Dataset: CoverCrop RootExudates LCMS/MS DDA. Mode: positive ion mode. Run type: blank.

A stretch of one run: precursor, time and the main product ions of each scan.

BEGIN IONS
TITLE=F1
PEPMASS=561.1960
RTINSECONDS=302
517.226 100
518.229 22
405.104 12
475.215 4
389.110 4
END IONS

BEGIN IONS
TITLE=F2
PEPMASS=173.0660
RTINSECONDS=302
158.074 100
129.071 48
115.054 37
157.064 36
130.078 32
127.054 19
128.061 17
144.057 15
105.070 13
153.074 11
117.068 8
155.090 7
159.083 7
159.074 6
END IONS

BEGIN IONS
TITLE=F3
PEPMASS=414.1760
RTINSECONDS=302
112.116 100
135.088 86
233.129 85
230.150 72
175.101 70
396.267 69
316.130 65
213.207 64
123.080 63
114.096 62
397.213 62
210.156 60
396.178 60
282.186 59
END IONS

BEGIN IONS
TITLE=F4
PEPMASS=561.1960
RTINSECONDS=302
517.226 100
518.230 20
405.101 17
475.218 6
389.112 4
END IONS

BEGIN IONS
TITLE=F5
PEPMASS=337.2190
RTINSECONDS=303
219.151 100
237.161 79
319.240 74
279.157 15
320.244 11
220.152 11
112.111 10
301.232 7
255.171 6
81.046 6
238.163 6
163.125 5
249.146 5
249.160 4
END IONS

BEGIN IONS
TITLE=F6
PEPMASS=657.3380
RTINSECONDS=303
277.155 100
120.082 69
182.122 16
146.061 15
476.285 12
327.170 9
278.161 8
200.140 8
476.264 7
200.125 7
177.109 6
448.225 5
345.188 5
147.067 5
END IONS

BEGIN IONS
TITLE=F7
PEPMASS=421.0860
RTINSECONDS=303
229.048 100
207.066 45
149.024 32
171.007 14
230.051 6
95.058 4
112.112 3
END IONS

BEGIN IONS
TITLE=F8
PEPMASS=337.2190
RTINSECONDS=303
219.149 100
237.162 85
319.238 81
112.111 13
320.244 11
249.150 6
238.161 6
220.157 5
279.155 5
163.118 5
280.164 4
107.061 4
255.175 4
81.045 4
END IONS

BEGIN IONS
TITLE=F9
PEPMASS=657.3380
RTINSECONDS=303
277.156 100
120.081 68
657.334 25
476.287 24
476.271 18
200.132 16
182.116 15
458.269 11
154.121 8
182.124 8
301.183 7
301.196 6
345.184 6
220.145 6
END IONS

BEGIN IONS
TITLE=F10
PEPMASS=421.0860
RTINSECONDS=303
229.048 100
207.067 56
149.023 32
171.005 17
208.070 5
230.050 5
112.113 5
171.018 4
236.166 3
305.099 3
360.238 3
215.056 3
END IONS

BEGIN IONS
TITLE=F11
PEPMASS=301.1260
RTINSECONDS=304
261.110 100
219.117 10
271.017 7
199.110 7
137.034 7
220.137 7
172.109 6
121.095 5
163.113 5
176.134 5
245.087 5
125.037 5
233.098 5
107.054 5
END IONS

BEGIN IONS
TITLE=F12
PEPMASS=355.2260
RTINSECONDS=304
319.240 100
337.254 34
165.139 23
95.061 18
337.241 15
320.244 12
112.114 6
338.254 6
315.167 6
151.124 6
291.247 6
151.115 5
181.135 5
355.229 5
END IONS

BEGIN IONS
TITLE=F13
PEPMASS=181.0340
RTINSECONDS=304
152.063 100
153.071 74
152.070 34
151.056 9
91.055 8
127.051 7
136.091 5
154.070 5
167.074 5
151.048 5
79.055 5
127.057 4
END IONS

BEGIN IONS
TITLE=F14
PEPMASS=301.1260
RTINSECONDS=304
261.112 100
188.110 11
283.179 11
119.086 9
173.067 9
219.164 7
138.112 7
228.142 7
123.080 6
137.039 6
121.111 6
256.128 6
202.124 6
163.103 5
END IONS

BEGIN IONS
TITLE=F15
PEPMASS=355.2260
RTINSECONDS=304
319.240 100
337.253 66
95.061 28
165.138 26
320.239 16
151.125 12
112.114 9
338.251 7
100.114 7
179.038 6
166.146 5
113.060 5
337.193 5
139.078 4
END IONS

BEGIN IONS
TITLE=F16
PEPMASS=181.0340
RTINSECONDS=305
152.060 100
152.070 97
153.072 52
98.965 35
135.083 23
93.068 22
167.070 17
93.073 16
165.073 15
124.083 15
95.082 14
91.051 13
139.073 13
105.072 12
END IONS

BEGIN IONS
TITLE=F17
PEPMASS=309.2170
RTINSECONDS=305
112.114 100
228.135 23
100.115 18
107.092 13
99.046 12
227.089 11
292.232 10
228.149 10
113.072 8
83.084 7
223.074 7
249.122 7
111.061 6
165.054 5
END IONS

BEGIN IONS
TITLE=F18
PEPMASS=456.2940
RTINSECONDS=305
112.113 100
456.296 26
438.324 8
121.110 8
193.143 7
362.193 7
308.224 6
357.251 6
375.061 6
206.162 5
438.307 5
171.124 5
245.092 5
241.079 5
END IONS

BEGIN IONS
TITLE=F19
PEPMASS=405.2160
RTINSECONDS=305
112.112 100
387.235 92
324.125 92
388.264 89
171.087 83
123.082 73
237.153 72
128.068 71
263.172 69
210.149 67
191.143 63
324.191 61
389.077 60
365.189 60
END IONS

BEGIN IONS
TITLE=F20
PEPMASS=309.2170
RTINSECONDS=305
112.114 100
228.139 37
213.117 11
99.046 10
198.153 10
251.126 9
128.073 9
83.090 8
251.138 8
252.131 8
100.118 7
125.098 7
154.888 6
211.086 6
END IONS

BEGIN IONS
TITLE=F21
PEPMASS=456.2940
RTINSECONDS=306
112.113 100
438.323 14
321.191 9
456.289 8
439.238 8
123.086 7
399.150 6
120.049 6
439.263 5
439.218 5
438.236 5
136.075 5
355.117 5
438.280 5
END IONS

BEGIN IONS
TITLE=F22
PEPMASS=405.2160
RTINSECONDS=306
112.111 100
388.248 75
347.158 52
387.180 43
365.138 36
324.124 35
369.233 31
123.083 30
135.089 30
361.169 27
294.147 27
262.141 27
151.120 24
285.691 24
END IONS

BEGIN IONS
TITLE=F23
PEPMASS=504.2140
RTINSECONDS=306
179.049 100
357.181 58
211.116 54
254.159 50
233.063 45
504.213 44
255.166 43
162.027 35
141.095 34
233.076 31
197.149 28
162.017 25
177.037 23
141.088 20
END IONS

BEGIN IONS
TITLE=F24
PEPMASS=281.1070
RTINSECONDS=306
123.123 100
105.080 63
246.141 63
206.107 58
222.144 57
101.065 56
67.055 46
81.070 46
95.094 42
166.127 40
203.052 38
135.022 38
177.157 35
209.098 35
END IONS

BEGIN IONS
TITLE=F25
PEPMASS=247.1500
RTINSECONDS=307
165.102 100
147.092 50
123.092 35
96.083 17
166.106 5
148.078 4
END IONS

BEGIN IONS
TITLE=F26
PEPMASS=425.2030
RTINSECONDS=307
177.115 100
112.114 87
89.057 52
114.093 48
133.088 45
196.088 35
218.098 33
163.119 30
244.146 29
284.135 29
277.108 23
233.071 22
367.187 22
149.022 21
END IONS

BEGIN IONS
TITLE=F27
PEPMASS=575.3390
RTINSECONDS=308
133.086 100
89.060 74
575.339 29
99.080 28
177.109 20
87.048 13
207.130 12
175.097 10
544.280 9
143.113 9
558.307 8
327.205 8
300.275 8
444.202 8
END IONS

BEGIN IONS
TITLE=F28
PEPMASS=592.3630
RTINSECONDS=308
133.087 100
575.366 43
177.115 35
89.059 27
89.065 17
221.146 13
576.364 13
327.213 11
452.249 10
283.175 9
268.099 9
99.079 9
195.128 8
558.365 8
END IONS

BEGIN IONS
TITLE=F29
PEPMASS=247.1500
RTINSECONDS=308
165.103 100
147.092 63
123.093 40
96.082 18
166.107 7
148.098 4
148.076 3
END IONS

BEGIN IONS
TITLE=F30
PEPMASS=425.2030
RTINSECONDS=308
89.060 100
133.084 79
403.211 58
144.077 54
112.114 43
166.091 35
177.112 34
133.096 34
240.118 33
218.109 28
295.111 27
221.138 27
284.119 20
109.066 18
END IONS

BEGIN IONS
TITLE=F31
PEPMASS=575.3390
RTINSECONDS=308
133.088 100
177.112 57
89.060 35
89.067 33
504.883 20
460.191 16
178.121 15
99.088 13
567.270 12
398.186 11
557.308 10
438.745 10
283.193 9
558.303 8
END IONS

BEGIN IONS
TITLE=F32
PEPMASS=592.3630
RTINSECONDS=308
133.087 100
89.060 24
177.120 22
575.384 18
311.142 17
231.166 16
576.376 14
177.109 14
575.356 11
317.071 10
592.358 10
99.081 10
187.128 10
517.135 10
END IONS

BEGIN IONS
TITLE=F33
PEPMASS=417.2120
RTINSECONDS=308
89.060 100
417.210 71
133.083 55
89.056 45
144.073 41
149.026 41
335.191 33
177.117 33
177.108 33
133.091 31
192.134 30
335.156 22
134.094 22
389.947 22
END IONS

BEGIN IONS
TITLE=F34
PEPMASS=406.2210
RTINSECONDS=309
365.196 100
89.060 71
406.226 44
133.093 40
102.066 32
80.053 30
388.255 28
124.082 24
389.255 22
133.082 18
136.083 15
145.101 15
184.145 12
73.028 12
END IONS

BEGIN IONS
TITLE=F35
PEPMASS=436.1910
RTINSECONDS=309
400.223 100
419.217 75
419.251 71
307.147 61
379.218 60
335.181 58
365.249 57
112.115 55
397.731 52
242.180 49
287.202 47
319.213 43
312.160 41
253.112 40
END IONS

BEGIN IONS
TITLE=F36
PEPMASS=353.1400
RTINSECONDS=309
123.082 100
156.103 39
181.061 26
296.154 15
112.115 12
310.208 8
335.177 8
195.106 7
272.137 7
101.065 7
248.170 7
264.118 7
133.104 6
271.182 6
END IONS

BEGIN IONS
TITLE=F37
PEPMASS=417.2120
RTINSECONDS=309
89.060 100
133.086 54
417.213 54
133.093 49
177.114 29
144.078 28
292.152 24
89.068 23
215.118 22
150.113 19
113.117 18
332.191 15
318.169 15
221.138 15
END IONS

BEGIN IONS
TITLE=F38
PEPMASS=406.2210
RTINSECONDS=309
365.195 100
102.071 39
133.090 35
80.053 34
89.059 29
406.219 27
347.136 21
366.200 19
124.082 19
89.064 14
325.092 14
388.237 13
349.157 13
181.134 12
END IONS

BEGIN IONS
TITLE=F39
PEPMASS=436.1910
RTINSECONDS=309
293.188 100
249.112 96
280.089 95
320.111 90
292.248 83
419.165 83
376.193 82
418.267 81
150.093 79
97.064 75
112.108 75
419.068 71
181.063 71
112.115 70
END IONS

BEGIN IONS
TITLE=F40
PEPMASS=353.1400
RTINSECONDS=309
123.081 100
296.150 30
181.062 29
112.114 29
156.100 25
123.092 14
113.116 14
181.051 13
294.249 12
225.076 11
272.137 10
117.079 9
317.264 8
295.163 8
END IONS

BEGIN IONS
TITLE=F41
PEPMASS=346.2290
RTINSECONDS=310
60.045 100
155.108 93
109.104 29
142.123 26
160.133 24
125.095 17
196.138 17
205.135 16
211.136 14
119.085 13
97.103 12
212.168 11
196.128 10
160.140 10
END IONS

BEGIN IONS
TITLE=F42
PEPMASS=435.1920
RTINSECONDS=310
112.112 100
406.215 73
417.245 69
112.120 55
149.076 53
207.059 49
407.219 43
378.199 42
123.122 41
347.178 40
391.272 40
420.878 40
315.086 37
418.342 36
END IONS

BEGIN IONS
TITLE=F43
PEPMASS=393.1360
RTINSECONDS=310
181.056 100
181.063 88
112.115 73
375.272 67
135.078 49
235.092 49
235.102 42
375.189 41
334.193 40
171.124 36
333.167 35
185.111 34
335.195 34
375.234 34
END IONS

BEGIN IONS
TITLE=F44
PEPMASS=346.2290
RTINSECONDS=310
60.045 100
155.108 64
196.133 34
160.133 29
109.105 26
125.097 20
142.119 10
133.102 10
140.144 9
171.101 9
97.105 9
142.126 8
196.142 8
142.139 6
END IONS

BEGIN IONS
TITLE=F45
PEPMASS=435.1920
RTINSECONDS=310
159.127 100
157.078 85
134.090 72
417.183 70
417.272 68
226.162 67
374.237 67
96.082 63
148.131 63
336.153 62
347.184 61
175.113 57
291.146 57
193.122 56
END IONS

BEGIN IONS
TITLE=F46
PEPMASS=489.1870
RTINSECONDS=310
472.246 100
471.246 65
369.056 60
473.215 57
403.185 54
368.303 50
407.214 46
122.085 44
461.229 43
143.091 43
384.196 42
159.122 41
370.339 41
471.212 39
END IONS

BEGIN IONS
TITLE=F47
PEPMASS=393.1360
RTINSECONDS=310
181.064 100
181.053 35
305.169 29
235.094 27
112.111 24
375.273 21
218.115 21
356.244 15
135.078 14
179.107 14
249.113 14
375.186 14
175.122 13
376.253 13
END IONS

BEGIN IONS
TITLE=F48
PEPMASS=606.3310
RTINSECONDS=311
478.229 100
479.232 13
187.062 11
334.189 10
112.113 10
460.222 10
172.135 9
496.230 5
143.117 5
444.290 5
274.173 4
494.255 4
121.100 4
177.112 4
END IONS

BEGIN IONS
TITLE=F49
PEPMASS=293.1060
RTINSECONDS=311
193.135 100
211.145 31
235.132 15
212.163 15
194.135 14
275.209 10
125.058 10
195.138 10
93.067 10
123.078 9
149.132 9
109.063 9
119.088 9
137.136 9
END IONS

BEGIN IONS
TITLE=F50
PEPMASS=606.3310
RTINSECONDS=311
478.229 100
316.177 18
496.239 17
479.240 17
172.137 15
334.192 12
460.221 12
479.221 11
172.129 10
444.297 9
112.112 8
298.169 7
280.155 7
112.118 7
END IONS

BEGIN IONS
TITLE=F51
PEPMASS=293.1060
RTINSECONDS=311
193.134 100
211.145 24
125.062 12
167.146 11
212.162 10
194.130 9
139.117 9
183.136 8
109.070 8
275.215 7
121.104 7
166.164 7
165.142 7
235.142 7
END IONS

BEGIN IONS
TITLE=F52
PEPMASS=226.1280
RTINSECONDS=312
196.113 100
211.136 76
210.128 71
157.088 25
182.097 15
168.082 12
197.123 8
183.104 8
170.098 6
171.109 6
144.080 5
212.150 4
157.100 4
197.112 4
END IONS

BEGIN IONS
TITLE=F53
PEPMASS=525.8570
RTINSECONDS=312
210.155 100
210.146 74
112.114 30
453.339 27
211.167 27
331.745 23
326.286 21
509.265 18
111.047 18
246.200 18
438.237 18
227.174 18
508.199 17
444.825 16
END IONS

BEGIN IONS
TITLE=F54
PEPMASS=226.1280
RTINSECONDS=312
196.113 100
211.135 46
210.130 41
157.088 19
197.125 10
182.097 9
184.113 8
170.097 8
197.112 6
144.085 6
157.098 5
183.107 5
168.085 4
195.107 3
END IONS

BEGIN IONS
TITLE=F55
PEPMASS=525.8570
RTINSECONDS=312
210.154 100
268.216 32
381.295 31
508.291 26
483.253 22
268.715 21
100.116 21
227.180 19
509.265 19
112.112 19
219.158 19
343.318 18
444.856 18
358.250 18
END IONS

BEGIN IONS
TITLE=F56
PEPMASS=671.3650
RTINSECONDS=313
300.690 100
225.153 84
265.122 84
650.800 71
144.068 66
654.316 58
577.284 56
411.859 54
120.085 53
450.235 48
621.626 48
582.089 44
614.306 44
392.702 43
END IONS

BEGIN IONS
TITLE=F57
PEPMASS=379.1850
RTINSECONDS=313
112.112 100
297.184 29
321.171 21
361.192 14
83.090 13
298.138 11
219.152 10
231.095 10
124.085 9
298.153 7
129.056 7
134.102 7
207.995 7
339.222 7
END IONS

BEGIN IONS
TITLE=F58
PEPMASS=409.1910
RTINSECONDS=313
112.110 100
112.117 94
328.151 73
124.083 62
391.143 54
251.128 50
321.201 47
159.120 45
391.214 44
83.067 43
220.111 40
327.200 40
213.054 39
264.057 34
END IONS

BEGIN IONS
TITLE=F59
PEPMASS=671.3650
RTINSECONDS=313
636.298 100
206.026 87
635.372 80
208.137 79
455.136 75
628.266 74
265.123 74
337.180 71
276.102 70
283.226 70
620.764 61
229.122 60
388.212 60
629.300 59
END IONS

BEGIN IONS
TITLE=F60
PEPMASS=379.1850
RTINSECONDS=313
112.113 100
379.182 34
262.178 24
361.195 14
298.148 10
298.131 9
362.270 9
321.168 9
251.132 8
159.124 7
133.108 7
233.150 6
208.143 6
319.195 6
END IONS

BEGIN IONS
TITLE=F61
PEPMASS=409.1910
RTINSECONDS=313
409.193 100
112.111 52
249.209 36
391.226 35
173.103 29
328.149 27
391.305 25
137.095 25
391.252 24
310.137 23
373.244 20
349.218 20
173.115 19
328.116 17
END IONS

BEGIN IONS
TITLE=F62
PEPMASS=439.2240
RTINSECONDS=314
177.115 100
112.117 69
395.214 64
133.086 62
421.283 42
277.149 39
221.138 39
113.116 38
199.133 36
144.075 36
271.192 36
422.306 33
146.094 33
421.210 32
END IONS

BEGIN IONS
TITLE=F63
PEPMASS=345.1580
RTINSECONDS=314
273.168 100
263.177 8
299.132 6
274.167 6
147.087 5
236.210 5
148.121 5
255.164 5
180.138 4
133.106 4
146.100 4
274.179 4
108.085 4
202.127 4
END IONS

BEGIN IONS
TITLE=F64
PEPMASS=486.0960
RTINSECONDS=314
442.130 100
354.115 21
443.130 15
400.112 11
400.130 11
152.033 8
293.123 7
470.289 7
311.225 7
404.232 6
275.216 6
355.103 6
171.108 6
137.100 5
END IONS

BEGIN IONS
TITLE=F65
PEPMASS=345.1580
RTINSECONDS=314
273.168 100
255.159 14
111.082 8
204.120 6
255.174 6
133.101 5
274.173 5
288.169 5
246.111 4
147.088 4
83.088 4
124.122 4
159.047 4
246.151 4
END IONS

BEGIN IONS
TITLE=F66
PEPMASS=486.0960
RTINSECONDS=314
442.129 100
442.144 49
152.031 23
354.115 18
443.132 18
293.214 9
400.120 9
404.231 7
254.214 7
468.257 6
354.134 5
429.320 5
355.098 5
468.288 4
END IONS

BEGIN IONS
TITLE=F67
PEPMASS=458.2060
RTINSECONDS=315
112.112 100
216.117 82
329.119 66
356.239 62
441.246 61
337.084 58
86.105 57
100.116 56
167.101 55
239.072 55
288.177 53
386.250 53
441.174 52
441.277 51
END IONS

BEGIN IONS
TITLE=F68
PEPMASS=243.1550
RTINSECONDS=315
134.098 100
161.108 83
162.115 11
135.098 3
135.113 3
END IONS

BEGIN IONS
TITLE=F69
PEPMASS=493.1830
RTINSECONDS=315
261.132 100
262.133 6
262.147 3
112.115 3
END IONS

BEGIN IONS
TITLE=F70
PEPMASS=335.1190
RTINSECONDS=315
318.237 100
277.109 82
289.142 71
276.210 70
320.211 63
217.177 57
96.064 54
132.086 45
247.122 43
254.123 42
254.188 42
147.080 41
317.237 41
277.138 40
END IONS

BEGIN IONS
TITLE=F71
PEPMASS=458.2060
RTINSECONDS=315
112.112 100
133.092 69
429.194 68
440.279 67
441.276 60
412.141 58
414.201 53
370.188 51
131.081 49
377.132 49
225.086 48
341.077 48
208.096 45
330.227 44
END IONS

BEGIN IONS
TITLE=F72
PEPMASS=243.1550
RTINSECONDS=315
134.097 100
161.110 78
162.117 5
135.100 4
END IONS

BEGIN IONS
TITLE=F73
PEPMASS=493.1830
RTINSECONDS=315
261.131 100
262.135 13
112.110 7
299.201 5
270.259 4
476.232 4
439.736 4
297.148 4
150.096 3
159.082 3
123.090 3
203.006 3
435.224 3
END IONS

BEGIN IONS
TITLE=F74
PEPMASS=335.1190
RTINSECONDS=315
318.244 100
277.141 78
317.227 62
125.063 61
202.089 57
278.173 57
217.135 56
264.129 54
247.131 53
120.083 52
300.209 50
141.060 49
277.158 47
261.151 43
END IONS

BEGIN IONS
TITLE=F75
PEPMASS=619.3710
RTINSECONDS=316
133.088 100
177.113 56
89.063 56
133.081 47
559.957 19
353.092 18
439.241 18
337.222 15
229.128 14
489.200 12
601.260 12
221.140 11
106.094 11
131.071 10
END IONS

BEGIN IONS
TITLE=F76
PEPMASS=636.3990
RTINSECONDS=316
133.087 100
619.388 69
177.111 50
177.122 50
636.397 25
620.405 22
327.209 21
283.176 16
190.129 16
89.060 16
609.327 15
538.293 14
288.199 13
178.116 13
END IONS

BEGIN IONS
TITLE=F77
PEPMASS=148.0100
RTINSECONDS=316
102.034 100
130.030 52
132.088 10
77.039 9
115.060 9
75.028 6
91.057 6
132.062 6
106.067 5
79.053 4
103.050 4
117.065 4
65.035 4
92.050 3
END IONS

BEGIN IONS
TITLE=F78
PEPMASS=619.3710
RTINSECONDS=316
133.086 100
177.119 87
89.062 39
156.092 26
99.081 25
444.726 24
378.127 23
406.720 23
187.137 22
602.253 20
529.868 18
610.650 18
547.297 17
473.246 16
END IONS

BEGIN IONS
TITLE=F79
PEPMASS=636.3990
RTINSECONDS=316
619.389 100
187.135 51
133.085 43
620.376 32
582.423 31
620.407 30
112.117 30
177.117 29
175.105 28
243.187 27
381.255 26
143.110 25
184.072 24
239.147 23
END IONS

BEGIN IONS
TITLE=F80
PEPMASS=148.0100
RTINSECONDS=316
102.033 100
102.040 66
91.060 56
130.030 39
77.039 18
105.069 17
103.044 15
107.050 13
115.055 13
116.058 13
119.057 12
75.024 11
131.077 10
133.068 10
END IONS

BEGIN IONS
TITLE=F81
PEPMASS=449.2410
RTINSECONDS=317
112.111 100
162.076 87
367.216 49
135.078 47
225.127 44
155.048 43
274.083 43
278.105 43
413.282 43
162.131 42
400.744 42
432.274 42
420.312 41
121.092 40
END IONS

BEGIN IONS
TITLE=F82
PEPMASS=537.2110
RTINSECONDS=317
305.159 100
329.136 4
306.163 4
227.148 4
END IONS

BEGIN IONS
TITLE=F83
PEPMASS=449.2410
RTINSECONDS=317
449.237 100
163.121 43
112.120 41
112.110 37
432.283 30
361.199 22
309.145 22
163.080 21
431.280 21
114.090 17
291.174 17
399.341 16
432.315 15
432.266 14
END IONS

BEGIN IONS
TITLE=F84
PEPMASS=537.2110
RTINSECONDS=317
305.159 100
306.161 8
112.115 6
520.323 5
292.191 4
167.123 3
112.125 3
519.257 3
END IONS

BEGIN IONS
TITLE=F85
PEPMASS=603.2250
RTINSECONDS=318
586.288 100
585.345 81
322.117 66
376.202 63
568.208 60
168.078 48
285.130 47
586.270 47
217.118 44
482.251 42
456.215 41
112.116 39
487.289 38
211.139 37
END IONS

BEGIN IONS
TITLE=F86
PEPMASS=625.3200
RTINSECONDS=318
370.719 100
607.364 72
196.117 61
616.876 58
401.217 53
335.121 52
608.328 51
564.332 48
465.213 47
425.301 45
157.126 43
228.128 43
609.329 43
563.251 42
END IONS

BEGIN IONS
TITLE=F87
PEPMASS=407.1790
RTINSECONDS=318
112.112 100
390.266 54
389.254 50
345.200 43
389.185 39
305.054 38
141.068 38
328.162 38
188.149 35
280.175 33
326.166 33
371.265 31
309.227 30
241.001 29
END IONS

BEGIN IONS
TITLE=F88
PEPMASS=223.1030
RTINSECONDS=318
209.119 100
135.085 78
97.975 71
107.086 71
105.074 66
208.113 64
144.093 57
93.071 56
196.109 55
208.125 50
181.091 48
160.123 46
196.121 44
209.131 41
END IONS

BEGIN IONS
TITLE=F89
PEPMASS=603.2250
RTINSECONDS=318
472.168 100
504.284 95
441.248 83
360.184 71
597.874 70
394.171 69
461.179 58
486.216 54
537.739 52
585.289 52
458.269 50
412.201 48
347.149 47
391.662 47
END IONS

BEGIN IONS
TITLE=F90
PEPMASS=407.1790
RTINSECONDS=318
326.215 100
112.111 91
192.151 80
81.069 78
308.165 73
124.076 65
389.197 64
349.172 63
113.117 60
180.149 58
390.298 57
325.176 56
347.232 54
325.197 52
END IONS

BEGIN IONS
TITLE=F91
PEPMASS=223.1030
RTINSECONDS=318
208.112 100
209.122 81
107.088 40
93.074 39
144.095 32
97.968 31
91.056 30
135.080 27
81.071 24
105.070 23
117.072 23
121.101 21
131.087 21
209.077 21
END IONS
